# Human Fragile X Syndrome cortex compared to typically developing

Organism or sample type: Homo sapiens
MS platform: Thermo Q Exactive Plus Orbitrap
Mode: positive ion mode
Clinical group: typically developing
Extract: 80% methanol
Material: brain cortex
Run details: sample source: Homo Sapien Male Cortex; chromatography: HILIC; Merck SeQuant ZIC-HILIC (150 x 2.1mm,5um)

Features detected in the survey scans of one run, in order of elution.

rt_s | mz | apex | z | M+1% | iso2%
518 | 365.105 | 1.0e5 | - | - | -
520 | 104.076 | 1.6e5 | - | - | -
520 | 105.077 | 1.0e5 | - | - | -
521 | 179.048 | 2.5e5 | - | - | -
521 | 175.071 | 2.5e5 | - | - | -
521 | 105.068 | 2.3e5 | - | - | -
521 | 210.196 | 1.7e5 | - | - | -
521 | 130.086 | 1.2e5 | - | - | -
521 | 373.321 | 1.1e5 | - | - | -
523 | 148.053 | 2.5e5 | - | - | -
524 | 184.181 | 2.5e5 | - | - | -
524 | 340.028 | 1.7e5 | - | - | -
524 | 385.118 | 1.0e5 | - | - | -
524 | 830.838 | 7.7e4 | - | - | -
526 | 80.050 | 5.6e5 | - | - | -
526 | 346.047 | 3.4e5 | - | - | -
526 | 79.042 | 2.6e5 | - | - | -
526 | 252.107 | 2.1e5 | - | - | -
526 | 184.060 | 1.9e5 | - | - | -
527 | 104.074 | 3.6e5 | - | - | -
527 | 104.060 | 2.0e5 | - | - | -
527 | 214.011 | 1.5e5 | - | - | -
527 | 320.036 | 1.4e5 | - | - | -
527 | 513.138 | 1.4e5 | - | - | -
527 | 128.071 | 1.3e5 | - | - | -
527 | 70.037 | 1.3e5 | - | - | -
528 | 184.062 | 3.7e5 | - | - | -
528 | 261.108 | 2.6e5 | - | - | -
528 | 104.065 | 2.0e5 | - | - | -
528 | 399.129 | 1.8e5 | - | - | -
528 | 104.077 | 1.3e5 | - | - | -
528 | 89.049 | 1.2e5 | - | - | -
528 | 264.047 | 1.2e5 | - | - | -
528 | 91.030 | 8.8e4 | - | - | -
530 | 148.054 | 4.4e5 | - | - | -
530 | 222.029 | 3.7e5 | - | - | -
530 | 184.087 | 2.7e5 | - | - | -
530 | 123.081 | 2.4e5 | - | - | -
530 | 421.110 | 2.2e5 | - | - | -
530 | 184.092 | 1.8e5 | - | - | -
530 | 250.093 | 1.6e5 | - | - | -
530 | 148.049 | 1.6e5 | - | - | -
530 | 184.155 | 1.3e5 | - | - | -
530 | 453.101 | 1.2e5 | - | - | -
530 | 140.126 | 9.8e4 | - | - | -
531 | 712.078 | 4.5e5 | - | - | -
531 | 254.019 | 2.4e5 | - | - | -
531 | 664.740 | 2.3e5 | - | - | -
531 | 263.050 | 1.6e5 | - | - | -
531 | 333.165 | 1.5e5 | - | - | -
531 | 190.107 | 1.3e5 | - | - | -
531 | 905.823 | 1.2e5 | - | - | -
533 | 185.071 | 5.4e5 | - | - | -
533 | 766.698 | 3.9e5 | - | - | -
533 | 272.171 | 3.5e5 | - | - | -
533 | 766.775 | 2.7e5 | - | - | -
533 | 118.065 | 2.7e5 | - | - | -
533 | 302.134 | 2.6e5 | - | - | -
533 | 195.003 | 2.6e5 | - | - | -
533 | 431.118 | 2.4e5 | - | - | -
533 | 130.055 | 2.1e5 | - | - | -
533 | 93.070 | 2.1e5 | - | - | -
533 | 211.056 | 1.5e5 | - | - | -
533 | 132.089 | 9.2e4 | - | - | -
533 | 213.094 | 8.9e4 | - | - | -
534 | 424.195 | 4.1e5 | - | - | -
534 | 149.057 | 3.0e5 | - | - | -
534 | 766.850 | 2.8e5 | - | - | -
534 | 260.027 | 1.4e5 | - | - | -
534 | 166.063 | 1.3e5 | - | - | -
536 | 131.034 | 2.9e5 | - | - | -
536 | 173.021 | 2.5e5 | - | - | -
536 | 345.077 | 2.4e5 | - | - | -
536 | 130.056 | 2.2e5 | - | - | -
536 | 712.293 | 2.2e5 | - | - | -
536 | 830.505 | 1.8e5 | - | - | -
536 | 830.588 | 1.6e5 | - | - | -
536 | 172.116 | 1.6e5 | - | - | -
536 | 98.024 | 1.4e5 | - | - | -
536 | 183.993 | 1.2e5 | - | - | -
536 | 101.060 | 1.2e5 | - | - | -
536 | 170.093 | 1.0e5 | - | - | -
537 | 76.040 | 5.5e5 | - | - | -
537 | 150.076 | 4.2e5 | - | - | -
537 | 276.166 | 3.2e5 | - | - | -
537 | 452.217 | 3.2e5 | - | - | -
537 | 214.059 | 2.9e5 | - | - | -
537 | 184.048 | 2.8e5 | - | - | -
537 | 767.083 | 2.3e5 | - | - | -
537 | 156.069 | 2.2e5 | - | - | -
537 | 70.029 | 1.8e5 | - | - | -
537 | 164.092 | 1.7e5 | - | - | -
537 | 81.045 | 1.6e5 | - | - | -
537 | 766.465 | 1.5e5 | - | - | -
537 | 156.056 | 1.4e5 | - | - | -
537 | 130.061 | 1.4e5 | - | - | -
537 | 336.140 | 1.1e5 | - | - | -
538 | 218.150 | 6.2e5 | - | - | -
538 | 246.156 | 5.4e5 | - | - | -
538 | 115.087 | 5.0e5 | - | - | -
538 | 148.055 | 4.4e5 | - | - | -
538 | 148.054 | 4.3e5 | - | - | -
538 | 711.935 | 3.4e5 | - | - | -
538 | 664.872 | 2.8e5 | - | - | -
538 | 111.056 | 2.5e5 | - | - | -
538 | 220.019 | 2.2e5 | - | - | -
538 | 133.097 | 1.6e5 | - | - | -
538 | 170.042 | 1.5e5 | - | - | -
538 | 150.027 | 1.4e5 | - | - | -
538 | 160.073 | 1.4e5 | - | - | -
540 | 157.074 | 6.2e5 | - | - | -
540 | 248.160 | 5.1e5 | - | - | -
540 | 70.066 | 4.0e5 | - | - | -
540 | 201.087 | 4.0e5 | - | - | -
540 | 205.082 | 3.2e5 | - | - | -
540 | 179.129 | 2.3e5 | - | - | -
540 | 116.107 | 1.6e5 | - | - | -
540 | 358.122 | 1.4e5 | - | - | -
540 | 249.054 | 1.2e5 | - | - | -
541 | 95.061 | 6.5e5 | - | - | -
541 | 242.126 | 4.4e5 | - | - | -
541 | 712.006 | 3.8e5 | - | - | -
541 | 305.182 | 2.3e5 | - | - | -
541 | 317.083 | 2.1e5 | - | - | -
541 | 101.035 | 1.6e5 | - | - | -
541 | 141.066 | 1.6e5 | - | - | -
541 | 284.171 | 1.6e5 | - | - | -
541 | 664.473 | 1.6e5 | - | - | -
541 | 89.043 | 1.4e5 | - | - | -
541 | 269.211 | 1.1e5 | - | - | -
541 | 98.060 | 9.6e4 | - | - | -
541 | 111.044 | 9.4e4 | - | - | -
541 | 138.066 | 8.9e4 | - | - | -
543 | 215.154 | 6.4e5 | - | - | -
543 | 162.076 | 5.5e5 | - | - | -
543 | 74.024 | 5.0e5 | - | - | -
543 | 219.097 | 4.0e5 | - | - | -
543 | 712.221 | 3.4e5 | - | - | -
543 | 144.066 | 2.9e5 | - | - | -
543 | 111.069 | 2.9e5 | - | - | -
543 | 664.673 | 2.8e5 | - | - | -
543 | 112.087 | 1.9e5 | - | - | -
543 | 178.059 | 1.2e5 | - | - | -
543 | 279.085 | 9.6e4 | - | - | -
543 | 158.093 | 9.4e4 | - | - | -
543 | 213.160 | 8.8e4 | - | - | -
544 | 271.103 | 6.3e5 | - | - | -
544 | 766.544 | 3.4e5 | - | - | -
544 | 711.862 | 3.1e5 | - | - | -
544 | 177.100 | 1.5e5 | - | - | -
544 | 156.096 | 1.1e5 | - | - | -
544 | 156.065 | 1.0e5 | - | - | -
544 | 284.961 | 1.0e5 | - | - | -
544 | 378.071 | 7.7e4 | - | - | -
545 | 263.111 | 2.9e5 | - | - | -
545 | 303.067 | 1.5e5 | - | - | -
545 | 830.671 | 1.5e5 | - | - | -
545 | 215.223 | 8.6e4 | - | - | -
547 | 617.948 | 3.0e5 | - | - | -
547 | 188.055 | 2.9e5 | - | - | -
547 | 284.053 | 1.4e5 | - | - | -
547 | 511.096 | 1.1e5 | - | - | -
547 | 124.087 | 9.0e4 | - | - | -
547 | 120.089 | 5.9e4 | - | - | -
548 | 329.149 | 1.1e5 | - | - | -
550 | 112.051 | 2.2e5 | - | - | -
550 | 490.118 | 2.1e5 | - | - | -
550 | 289.052 | 1.5e5 | - | - | -
550 | 96.045 | 9.9e4 | - | - | -
550 | 156.027 | 8.0e4 | - | - | -
550 | 243.109 | 6.8e4 | - | - | -
550 | 169.097 | 6.5e4 | - | - | -
551 | 100.112 | 5.6e5 | - | - | -
551 | 249.108 | 3.3e5 | - | - | -
551 | 664.806 | 2.5e5 | - | - | -
551 | 178.009 | 2.4e5 | - | - | -
551 | 197.041 | 1.3e5 | - | - | -
551 | 275.135 | 1.3e5 | - | - | -
551 | 125.038 | 1.2e5 | - | - | -
551 | 706.224 | 1.2e5 | - | - | -
551 | 618.449 | 1.1e5 | - | - | -
551 | 305.080 | 1.0e5 | - | - | -
551 | 172.170 | 8.5e4 | - | - | -
551 | 249.063 | 7.8e4 | - | - | -
551 | 144.138 | 7.8e4 | - | - | -
553 | 275.052 | 6.3e5 | - | - | -
553 | 270.100 | 9.8e4 | - | - | -
553 | 171.100 | 9.7e4 | - | - | -
553 | 113.000 | 9.6e4 | - | - | -
553 | 158.165 | 8.6e4 | - | - | -
554 | 100.022 | 3.5e5 | - | - | -
554 | 608.089 | 1.4e5 | - | - | -
554 | 198.076 | 1.3e5 | - | - | -
554 | 138.055 | 1.1e5 | - | - | -
554 | 617.697 | 9.6e4 | - | - | -
554 | 76.076 | 8.5e4 | - | - | -
554 | 316.284 | 6.4e4 | - | - | -
554 | 100.025 | 5.3e4 | - | - | -
556 | 215.103 | 4.3e5 | - | - | -
556 | 712.150 | 3.8e5 | - | - | -
556 | 297.034 | 1.7e5 | - | - | -
556 | 204.087 | 1.5e5 | - | - | -
556 | 124.041 | 1.1e5 | - | - | -
556 | 665.008 | 9.9e4 | - | - | -
556 | 324.059 | 9.7e4 | - | - | -
556 | 182.165 | 8.5e4 | - | - | -
556 | 171.138 | 8.4e4 | - | - | -
556 | 456.201 | 7.9e4 | - | - | -
556 | 288.119 | 7.5e4 | - | - | -
556 | 143.154 | 6.9e4 | - | - | -
556 | 381.079 | 6.8e4 | - | - | -
556 | 140.011 | 6.1e4 | - | - | -
556 | 83.050 | 6.1e4 | - | - | -
557 | 365.105 | 2.4e5 | - | - | -
557 | 257.074 | 8.7e4 | - | - | -
557 | 142.123 | 6.1e4 | - | - | -
557 | 360.150 | 5.8e4 | - | - | -
557 | 251.166 | 5.6e4 | - | - | -
558 | 260.053 | 2.7e5 | - | - | -
558 | 618.073 | 2.4e5 | - | - | -
558 | 214.014 | 2.3e5 | - | - | -
558 | 212.087 | 2.1e5 | - | - | -
558 | 766.931 | 2.1e5 | - | - | -
558 | 298.101 | 1.9e5 | - | - | -
558 | 172.072 | 1.5e5 | - | - | -
558 | 767.006 | 1.1e5 | - | - | -
558 | 363.187 | 9.0e4 | - | - | -
558 | 286.958 | 8.3e4 | - | - | -
558 | 89.071 | 8.0e4 | - | - | -
558 | 259.092 | 7.6e4 | - | - | -
558 | 271.143 | 7.6e4 | - | - | -
558 | 83.015 | 6.3e4 | - | - | -
558 | 188.130 | 5.8e4 | - | - | -
560 | 126.103 | 6.1e5 | - | - | -
560 | 109.076 | 3.1e5 | - | - | -
560 | 234.108 | 1.8e5 | - | - | -
560 | 766.545 | 8.4e4 | - | - | -
560 | 84.012 | 7.9e4 | - | - | -
561 | 275.171 | 5.4e5 | 1 | 14 | -
561 | 234.077 | 3.1e5 | - | - | -
561 | 303.177 | 2.6e5 | - | - | -
561 | 250.051 | 2.2e5 | - | - | -
561 | 282.035 | 1.1e5 | - | - | -
561 | 227.064 | 8.2e4 | - | - | -
561 | 314.075 | 7.6e4 | - | - | -
561 | 159.100 | 6.9e4 | - | - | -
561 | 118.082 | 5.1e4 | - | - | -
563 | 347.229 | 1.2e5 | - | - | -
563 | 145.134 | 7.2e4 | - | - | -
563 | 623.132 | 6.5e4 | - | - | -
563 | 146.081 | 4.6e4 | - | - | -
564 | 159.149 | 6.0e5 | 1 | 10 | -
564 | 284.085 | 2.6e5 | - | - | -
564 | 279.677 | 1.3e5 | - | - | -
564 | 300.059 | 1.2e5 | - | - | -
564 | 125.071 | 7.4e4 | - | - | -
564 | 175.119 | 6.7e4 | - | - | -
566 | 262.151 | 4.6e5 | - | - | -
566 | 234.145 | 3.9e5 | - | - | -
566 | 261.156 | 3.8e5 | - | - | -
566 | 204.134 | 3.7e5 | - | - | -
566 | 278.987 | 2.1e5 | - | - | -
566 | 213.048 | 1.6e5 | - | - | -
566 | 185.990 | 9.3e4 | - | - | -
566 | 120.966 | 9.2e4 | - | - | -
566 | 241.985 | 6.7e4 | - | - | -
567 | 164.008 | 3.4e5 | - | - | -
567 | 205.022 | 1.0e5 | - | - | -
567 | 117.103 | 7.1e4 | - | - | -
569 | 232.140 | 4.4e5 | - | - | -
569 | 176.067 | 3.2e5 | - | - | -
569 | 277.139 | 2.3e5 | - | - | -
569 | 289.162 | 1.9e5 | - | - | -
569 | 291.130 | 1.6e5 | - | - | -
569 | 191.139 | 1.5e5 | - | - | -
569 | 305.145 | 1.3e5 | - | - | -
569 | 417.376 | 1.2e5 | - | - | -
569 | 285.021 | 1.1e5 | - | - | -
569 | 705.938 | 7.9e4 | - | - | -
569 | 118.123 | 7.8e4 | - | - | -
569 | 349.054 | 6.9e4 | - | - | -
569 | 118.091 | 5.0e4 | - | - | -
570 | 175.083 | 6.3e5 | - | - | -
570 | 233.149 | 4.8e5 | - | - | -
570 | 191.066 | 2.7e5 | - | - | -
570 | 305.027 | 1.3e5 | - | - | -
570 | 180.087 | 1.2e5 | - | - | -
570 | 144.102 | 1.2e5 | - | - | -
570 | 706.226 | 8.7e4 | - | - | -
570 | 151.983 | 8.4e4 | - | - | -
570 | 148.071 | 7.5e4 | - | - | -
570 | 120.102 | 7.1e4 | - | - | -
570 | 161.096 | 6.3e4 | - | - | -
572 | 712.292 | 2.1e5 | - | - | -
572 | 220.004 | 1.4e5 | - | - | -
572 | 292.114 | 1.0e5 | - | - | -
572 | 161.128 | 6.6e4 | - | - | -
572 | 143.118 | 6.4e4 | - | - | -
572 | 245.076 | 6.2e4 | - | - | -
572 | 173.056 | 5.4e4 | - | - | -
573 | 187.071 | 4.7e5 | 1 | 9 | -
573 | 283.045 | 1.8e5 | - | - | -
573 | 423.100 | 1.1e5 | - | - | -
573 | 330.129 | 8.3e4 | - | - | -
573 | 266.080 | 6.9e4 | - | - | -
573 | 156.138 | 6.2e4 | - | - | -
573 | 144.066 | 5.8e4 | - | - | -
574 | 235.092 | 5.1e5 | 1 | 11 | -
574 | 299.970 | 1.2e5 | - | - | -
574 | 830.424 | 1.0e5 | - | - | -
574 | 319.161 | 4.3e4 | - | - | -
576 | 137.046 | 2.0e5 | - | - | -
576 | 617.823 | 1.7e5 | - | - | -
576 | 279.093 | 1.3e5 | - | - | -
576 | 621.945 | 9.3e4 | - | - | -
576 | 551.288 | 8.9e4 | - | - | -
576 | 706.368 | 8.4e4 | - | - | -
576 | 324.217 | 8.0e4 | - | - | -
576 | 74.098 | 7.4e4 | - | - | -
576 | 125.107 | 6.5e4 | - | - | -
576 | 401.918 | 6.1e4 | - | - | -
576 | 101.108 | 5.2e4 | - | - | -
577 | 384.150 | 2.7e5 | - | - | -
577 | 344.085 | 1.8e5 | - | - | -
577 | 379.936 | 9.2e4 | - | - | -
577 | 230.102 | 7.4e4 | - | - | -
577 | 133.105 | 7.2e4 | - | - | -
577 | 357.934 | 5.1e4 | - | - | -
577 | 292.058 | 4.8e4 | - | - | -
579 | 190.107 | 1.5e5 | - | - | -
579 | 183.186 | 9.1e4 | - | - | -
579 | 212.105 | 6.8e4 | - | - | -
579 | 120.012 | 6.0e4 | - | - | -
579 | 130.123 | 4.9e4 | - | - | -
580 | 270.064 | 1.1e5 | - | - | -
580 | 244.092 | 9.6e4 | - | - | -
580 | 291.149 | 8.1e4 | - | - | -
580 | 126.091 | 7.8e4 | - | - | -
580 | 310.087 | 6.4e4 | - | - | -
580 | 83.086 | 5.6e4 | - | - | -
582 | 209.059 | 4.7e5 | - | - | -
582 | 203.007 | 2.2e5 | - | - | -
582 | 711.792 | 1.1e5 | - | - | -
582 | 660.772 | 1.1e5 | - | - | -
582 | 293.098 | 9.6e4 | - | - | -
582 | 459.902 | 8.9e4 | - | - | -
582 | 241.180 | 5.7e4 | - | - | -
582 | 481.884 | 5.3e4 | - | - | -
583 | 221.077 | 5.4e5 | - | - | -
583 | 248.088 | 3.9e5 | - | - | -
583 | 217.082 | 2.0e5 | - | - | -
583 | 219.134 | 1.4e5 | - | - | -
583 | 177.958 | 6.8e4 | - | - | -
583 | 114.128 | 6.7e4 | - | - | -
583 | 279.101 | 6.3e4 | - | - | -
585 | 176.961 | 4.1e5 | - | - | -
585 | 416.860 | 2.2e5 | - | - | -
585 | 146.980 | 1.7e5 | - | - | -
585 | 306.095 | 1.5e5 | - | - | -
585 | 109.029 | 1.0e5 | - | - | -
585 | 203.066 | 6.6e4 | - | - | -
585 | 231.061 | 6.4e4 | - | - | -
585 | 156.102 | 6.2e4 | - | - | -
585 | 179.991 | 5.9e4 | - | - | -
585 | 622.068 | 5.2e4 | - | - | -
585 | 159.157 | 5.1e4 | - | - | -
586 | 94.066 | 4.1e5 | - | - | -
586 | 336.894 | 2.3e5 | - | - | -
586 | 267.064 | 2.2e5 | - | - | -
586 | 380.131 | 1.0e5 | - | - | -
586 | 578.177 | 9.9e4 | - | - | -
586 | 438.842 | 9.5e4 | - | - | -
588 | 256.928 | 2.0e5 | - | - | -
588 | 237.090 | 8.9e4 | - | - | -
588 | 712.503 | 8.5e4 | - | - | -
588 | 161.980 | 8.2e4 | - | - | -
588 | 830.757 | 8.0e4 | - | - | -
589 | 216.087 | 4.8e5 | 1 | 12 | -
589 | 710.649 | 1.3e5 | - | - | -
589 | 827.921 | 1.3e5 | - | - | -
589 | 679.066 | 1.0e5 | - | - | -
590 | 226.107 | 5.6e5 | 1 | 13 | -
590 | 621.443 | 4.2e5 | - | - | -
590 | 131.118 | 3.8e5 | - | - | -
590 | 212.106 | 7.3e4 | - | - | -
590 | 146.081 | 5.1e4 | - | - | -
592 | 134.027 | 5.7e5 | - | - | -
592 | 710.363 | 3.9e5 | - | - | -
592 | 245.056 | 3.4e5 | - | - | -
592 | 621.193 | 3.2e5 | - | - | -
592 | 262.139 | 2.5e5 | - | - | -
592 | 710.506 | 2.3e5 | - | - | -
592 | 357.055 | 1.1e5 | - | - | -
592 | 358.876 | 8.7e4 | - | - | -
592 | 259.957 | 7.6e4 | - | - | -
592 | 116.062 | 5.2e4 | - | - | -
592 | 336.105 | 4.6e4 | - | - | -
593 | 709.790 | 5.7e5 | - | - | -
593 | 709.934 | 5.5e5 | - | - | -
593 | 621.318 | 4.6e5 | - | - | -
